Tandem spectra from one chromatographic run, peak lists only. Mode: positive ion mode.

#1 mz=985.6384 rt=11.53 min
strong (>30%): 309.2782 985.6342
medium (5-30%): 310.2804 898.0860
weak (<5%): 133.0875 177.1106 247.2413 265.2498 569.4083 897.5868 898.5724 983.1446 983.6588

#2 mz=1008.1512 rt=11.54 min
strong (>30%): 309.2794 1008.1534
medium (5-30%): 310.2818 920.0928 920.6077 921.0970
weak (<5%): 133.0841 941.6011 942.0765 1005.6776

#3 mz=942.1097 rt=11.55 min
strong (>30%): 942.1103
medium (5-30%): 309.2796 310.2832
weak (<5%): 133.0837 309.1900 481.3568 613.4284 939.1341 939.6516

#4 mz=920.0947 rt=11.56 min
strong (>30%): 920.0973
medium (5-30%): 309.2789 310.2829
weak (<5%): 265.2540 909.1002

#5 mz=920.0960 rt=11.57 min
strong (>30%): 920.0970
medium (5-30%): 309.2804 310.2827
weak (<5%): 265.2489 481.2777

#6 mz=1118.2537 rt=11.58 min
strong (>30%): 309.2793 1118.2565
medium (5-30%): 310.2809 1115.7770
weak (<5%): 133.0877 247.2426 265.2527 311.2841 1030.6648 1115.2920 1116.2854

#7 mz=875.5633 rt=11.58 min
strong (>30%): 309.2789 875.5702
medium (5-30%): 310.2827 623.4977 747.5036 748.5060 806.5598 807.5694 872.5657 873.0733 873.5862 873.6805
weak (<5%): 146.9808 808.5830

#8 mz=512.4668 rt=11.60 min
strong (>30%): 124.1111 510.5609
medium (5-30%): 85.0289 140.1422 254.2852 282.3144 492.5497 509.5833 512.4650
weak (<5%): 123.1178 146.1144 258.2749 493.5542

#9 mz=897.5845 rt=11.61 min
strong (>30%): 897.5822
medium (5-30%): 309.2776 310.2846
weak (<5%): 133.0889 895.7352

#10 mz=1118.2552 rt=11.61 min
strong (>30%): 309.2787 1118.2570
medium (5-30%): 310.2823 1115.7753
weak (<5%): 135.1165 265.2515 309.1954 311.2896 353.3090 789.5448 806.5620 1115.2733 1115.6989 1116.2740

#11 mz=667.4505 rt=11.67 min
strong (>30%): 667.4487
medium (5-30%): 383.3209 447.2941 496.3343
weak (<5%): 117.0900 309.2824 380.2455 467.3037 565.4875 651.7715

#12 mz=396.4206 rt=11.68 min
strong (>30%): 396.4209
medium (5-30%): 284.2950

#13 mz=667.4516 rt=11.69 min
strong (>30%): 667.4488
medium (5-30%): 309.2784 665.5240
weak (<5%): 311.2917 380.2392 438.2921 447.2892 467.3124 563.3810 621.4103 651.7709 652.1021

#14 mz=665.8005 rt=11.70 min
strong (>30%): 309.2815 389.2519 438.2910 447.2981 621.4078 662.5231 663.5263

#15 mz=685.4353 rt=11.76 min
strong (>30%): 685.4348
weak (<5%): 665.4563

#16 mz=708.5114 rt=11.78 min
strong (>30%): 495.2653 551.3291 552.3315 607.3889 608.3948 663.4539 664.4572
medium (5-30%): 439.2028 496.2687 553.3325 609.3937 665.4548
weak (<5%): 440.2110 497.2700 554.3313 663.3118 705.5574 708.5024

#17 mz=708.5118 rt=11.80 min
strong (>30%): 495.2667 551.3279 552.3330 607.3910 608.3938 663.4523 664.4575
medium (5-30%): 439.2036 496.2701 609.4021 665.4619
weak (<5%): 383.1426 440.2078 497.2675 551.1737 553.3334 554.3346 607.3060 610.4149 639.4833 663.3052 708.5098

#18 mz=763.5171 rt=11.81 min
strong (>30%): 101.0706
medium (5-30%): 102.0739 120.9660 164.0074 603.5349 625.5164 723.4935
weak (<5%): 59.0627 97.0787 100.1131 103.0736 145.9948 184.0729 185.0733 265.2511 441.2348 551.3347 604.5370 605.5373 607.3876 623.5052 626.5184 663.4538 664.3197 724.4896

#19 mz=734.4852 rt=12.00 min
strong (>30%): 734.4866
medium (5-30%): 309.2761 310.2823
weak (<5%): 184.0737 265.2474

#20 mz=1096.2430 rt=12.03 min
strong (>30%): 309.2785 1096.2457
medium (5-30%): 310.2832
weak (<5%): 265.2547 701.4827 1093.2622 1093.7520 1094.2684

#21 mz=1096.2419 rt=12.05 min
strong (>30%): 309.2797 1096.2435
medium (5-30%): 310.2801 1093.7715 1094.2661
weak (<5%): 265.2527 311.2816 745.5156 1093.2660 1093.4706 1094.6823

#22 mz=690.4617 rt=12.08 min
strong (>30%): 690.4607
medium (5-30%): 309.2790 310.2844 551.4985 686.8015 687.1351 687.4707 687.7962 688.1292
weak (<5%): 687.0681

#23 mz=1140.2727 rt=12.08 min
strong (>30%): 309.2792 1140.2728
medium (5-30%): 310.2849 1137.7885
weak (<5%): 525.3821 1137.2968 1138.2842

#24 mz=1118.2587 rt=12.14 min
strong (>30%): 309.2788 1118.2584
medium (5-30%): 310.2819 1115.7872
weak (<5%): 177.1164 265.2524 311.2882 569.4042 613.4273 657.4557 745.5119 1115.2859 1116.2916

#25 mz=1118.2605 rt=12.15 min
strong (>30%): 309.2787 1118.2554
medium (5-30%): 310.2825
weak (<5%): 89.0604 97.1032 111.1147 133.0840 265.2502 311.2908 481.3478 1115.2803 1115.7825 1116.2588

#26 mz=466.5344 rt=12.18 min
strong (>30%): 466.5349
medium (5-30%): 464.4846

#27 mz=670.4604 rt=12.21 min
strong (>30%): 670.4613
medium (5-30%): 309.2783 667.5441 668.4433
weak (<5%): 667.3994 667.4518 668.5533 668.9566

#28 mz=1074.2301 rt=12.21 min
strong (>30%): 309.2767 1074.2328
medium (5-30%): 310.2831 1071.7570
weak (<5%): 265.2564 1072.2631

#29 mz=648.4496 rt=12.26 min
strong (>30%): 648.4468
medium (5-30%): 264.2618

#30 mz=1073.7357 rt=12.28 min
strong (>30%): 309.2796 1073.7307
medium (5-30%): 265.2537 310.2806 1071.2545 1071.7513
weak (<5%): 311.2892

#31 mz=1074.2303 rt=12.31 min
strong (>30%): 309.2780 1074.2318
medium (5-30%): 310.2828 1071.7587
weak (<5%): 265.2514 745.5056 1072.2516

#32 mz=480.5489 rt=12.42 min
strong (>30%): 480.5507
medium (5-30%): 478.4998
weak (<5%): 256.2621

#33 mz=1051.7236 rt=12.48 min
strong (>30%): 309.2780 1051.7163
medium (5-30%): 265.2539 310.2868 1048.2345 1049.2366 1049.7340

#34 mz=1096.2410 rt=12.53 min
strong (>30%): 309.2792 1096.2466
medium (5-30%): 310.2824
weak (<5%): 109.1015 265.2512 1093.2699 1093.7754 1094.2638

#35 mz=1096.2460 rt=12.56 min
strong (>30%): 309.2792 1096.2457
medium (5-30%): 310.2812 1093.7607
weak (<5%): 135.1119 265.2559 311.2849 353.2969 569.3991 701.4922 1093.2463 1094.2635

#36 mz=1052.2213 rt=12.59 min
strong (>30%): 309.2793 1052.2175
medium (5-30%): 310.2815
weak (<5%): 111.1186 1049.7418 1050.2412 1050.6835

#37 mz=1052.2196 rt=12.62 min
strong (>30%): 309.2793 1052.2172
medium (5-30%): 310.2848
weak (<5%): 133.0868 265.2482 353.3074 1049.7358 1050.2347

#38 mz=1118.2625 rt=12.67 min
strong (>30%): 309.2778 1118.2595
medium (5-30%): 310.2857
weak (<5%): 569.4029 1116.2798

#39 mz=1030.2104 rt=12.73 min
strong (>30%): 309.2818 1030.2081
medium (5-30%): 310.2828 1027.7267 1028.6903

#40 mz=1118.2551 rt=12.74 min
strong (>30%): 309.2788 1118.2593
medium (5-30%): 310.2814
weak (<5%): 1115.2999

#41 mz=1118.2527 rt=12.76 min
strong (>30%): 309.2788 1118.2583
medium (5-30%): 310.2805
weak (<5%): 1030.6962

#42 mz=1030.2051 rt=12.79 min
strong (>30%): 1030.2089
medium (5-30%): 309.2793 310.2791
weak (<5%): 1027.2225 1028.2340

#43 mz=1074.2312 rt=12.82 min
strong (>30%): 309.2796 1074.2343
medium (5-30%): 310.2823
weak (<5%): 109.1019 265.2508 311.2829 1071.2626 1071.7428

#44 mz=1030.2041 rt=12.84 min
strong (>30%): 1030.2085
medium (5-30%): 309.2806 310.2822 1027.7207

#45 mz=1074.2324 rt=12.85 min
strong (>30%): 309.2784 1074.2318
medium (5-30%): 310.2850
weak (<5%): 89.0596 265.2559 311.2908 1071.7349 1072.2598

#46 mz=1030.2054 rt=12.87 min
strong (>30%): 309.2792 1030.2048
medium (5-30%): 310.2794
weak (<5%): 265.2531

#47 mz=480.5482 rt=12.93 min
strong (>30%): 480.5493
weak (<5%): 242.2852 256.2660 464.5290

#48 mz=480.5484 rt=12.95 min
strong (>30%): 480.5484
weak (<5%): 228.2343 242.2853 256.2566 256.2886 284.2962 478.4887 478.5367

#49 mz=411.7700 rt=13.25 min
strong (>30%): 337.2061 339.2198
medium (5-30%): 86.0968 124.9999 136.9279 163.0141 172.9498 184.0719 210.9665 228.9780 319.1936 321.2123 338.2055 340.2260 355.2148 356.2209 357.2320 358.2300
weak (<5%): 154.9410 162.9441 180.9583 181.0260 190.9621 216.9760 246.9883 250.9397 341.1989

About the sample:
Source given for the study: food metagenome
MS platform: maXis
Preparation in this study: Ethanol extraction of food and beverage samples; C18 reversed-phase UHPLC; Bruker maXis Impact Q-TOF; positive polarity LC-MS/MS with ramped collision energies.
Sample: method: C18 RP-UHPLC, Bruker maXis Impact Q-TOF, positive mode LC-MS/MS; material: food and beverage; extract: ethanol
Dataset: Global Foodomics dataset 3500
Accession: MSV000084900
